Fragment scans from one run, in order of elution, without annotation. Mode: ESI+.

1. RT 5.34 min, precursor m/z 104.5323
95.0850:261
93.0693:175
91.0539:317
90.9758:138
89.0590:999
88.0760:141
87.0433:220
85.1001:143
83.0847:100
81.0696:217
79.0540:291
77.0383:331
73.0281:159
71.0848:268
71.0481:229
70.0641:419
69.0694:304
67.0537:492
65.0379:372
64.9267:356
62.9287:669
60.0434:185

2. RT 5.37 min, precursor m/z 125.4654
107.0737:156
105.0590:266
95.0756:279
93.0592:154
91.0449:427
89.0505:999
88.0662:157
87.0350:249
83.0768:171
81.0616:438
79.0457:372
77.0305:394
73.0205:198
71.0788:324
71.0415:273
70.0580:378
69.0628:397
67.0473:491
65.0318:357
64.9204:423
62.9227:957
60.0390:194

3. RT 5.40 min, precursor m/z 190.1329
123.0686:147
105.0595:211
95.0759:397
93.0602:296
91.0458:446
89.0511:947
88.0671:206
87.0356:263
83.0775:211
81.0619:750
79.0465:380
77.0312:496
73.0224:230
71.0790:250
71.0420:192
70.0584:385
69.0628:638
67.0478:999
65.0320:268
64.9203:375
62.9229:823
60.0402:132

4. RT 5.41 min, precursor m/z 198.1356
133.0851:205
109.1003:232
107.0840:188
105.0693:150
95.0851:331
93.0690:265
91.0530:376
89.0594:999
87.0435:368
83.0848:193
81.0693:606
79.0537:455
77.0379:476
73.0279:273
71.0850:274
71.0485:286
70.0652:443
69.0694:472
67.0536:843
65.0384:337
64.9266:301
62.9286:890

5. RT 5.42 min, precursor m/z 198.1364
133.0870:193
123.0808:132
109.1005:148
105.0687:164
95.0851:332
91.0536:499
89.0592:999
88.0752:130
87.0435:296
83.0853:195
81.0696:501
79.0535:323
77.0381:493
73.0280:271
71.0846:300
71.0486:247
70.0650:387
69.0690:447
67.0534:714
65.0380:215
64.9265:385
62.9284:690

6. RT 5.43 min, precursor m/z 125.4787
109.0995:164
107.0845:184
105.0684:247
95.0852:328
93.0694:323
91.0535:450
89.0592:999
87.0437:307
85.1006:161
83.0847:260
81.0696:374
79.0534:322
77.0382:445
73.0277:364
71.0848:345
71.0486:364
70.0647:404
69.0692:461
67.0536:730
65.0382:205
64.9264:382
62.9284:947

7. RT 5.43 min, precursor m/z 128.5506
109.0906:138
105.0592:192
95.0769:305
93.0594:142
91.0456:345
89.0512:999
87.0352:245
83.0772:192
81.0617:320
80.0434:134
79.0464:254
77.0311:466
73.0218:244
71.0782:258
71.0424:207
70.0579:347
69.0630:389
67.0476:647
65.0326:220
64.9207:290
62.9228:661
60.0399:159

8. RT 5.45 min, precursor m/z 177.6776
133.0869:200
121.0994:191
109.1006:171
95.0844:268
91.0534:432
89.0591:999
87.0439:281
83.0851:245
81.0688:347
79.0537:251
77.0379:437
73.0644:211
73.0278:262
71.0849:229
71.0489:251
70.0645:468
69.0698:310
67.0536:484
65.0375:215
64.9261:360
62.9286:820
60.0451:159

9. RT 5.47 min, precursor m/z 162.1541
133.0848:208
109.1005:191
105.0695:162
95.0844:251
93.0689:245
91.0531:320
89.0591:999
87.0435:227
83.0856:163
81.0692:253
79.0532:307
77.0377:545
73.0286:212
71.0849:305
71.0484:250
70.0646:421
69.0691:363
67.0537:420
65.0377:189
64.9271:385
62.9284:729
60.0434:161

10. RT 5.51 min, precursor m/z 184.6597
133.0851:228
123.0799:200
109.1005:166
107.0835:154
105.0686:232
95.0853:258
93.0692:175
91.0533:308
89.0593:999
88.0753:235
87.0434:291
81.0692:355
79.0534:336
77.0380:379
71.0854:267
71.0480:168
70.0647:395
69.0690:350
67.0535:482
65.0379:165
64.9266:406
62.9288:835

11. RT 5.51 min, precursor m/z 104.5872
95.0843:305
93.0688:135
91.0538:379
89.0590:999
88.0750:206
87.0435:326
85.1006:151
83.0848:199
81.0691:383
79.0533:265
77.0379:478
73.0647:144
73.0277:313
71.0851:252
71.0486:159
70.0645:303
69.0688:344
67.0539:503
65.0378:193
64.9266:387
62.9283:790
60.0440:159

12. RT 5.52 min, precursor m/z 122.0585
109.1005:163
105.0693:233
95.0842:179
93.0685:184
91.0537:390
89.0591:999
88.0756:185
87.0433:213
85.0998:144
81.0697:336
79.0538:276
77.0379:483
73.0278:295
71.0845:327
71.0488:203
70.0647:380
69.0694:381
67.0533:441
65.0380:165
64.9272:245
62.9285:745
60.0450:186

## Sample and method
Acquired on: 6540 Q-TOF LC/MS
Study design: Each run is a single purified toxin, so there are no biological comparison groups.
Preparation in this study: Purified toxin standards analysed by reverse-phase LC-MS/MS on an Agilent 6540 Q-TOF.
Run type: standard
Material: azaspiracid AZA-10
Dataset: MetaboLights MTBLS599 - GNPS Marine toxins spectral database for dereplication purpose
Keywords: GNPS Metabolomics MetaboLights
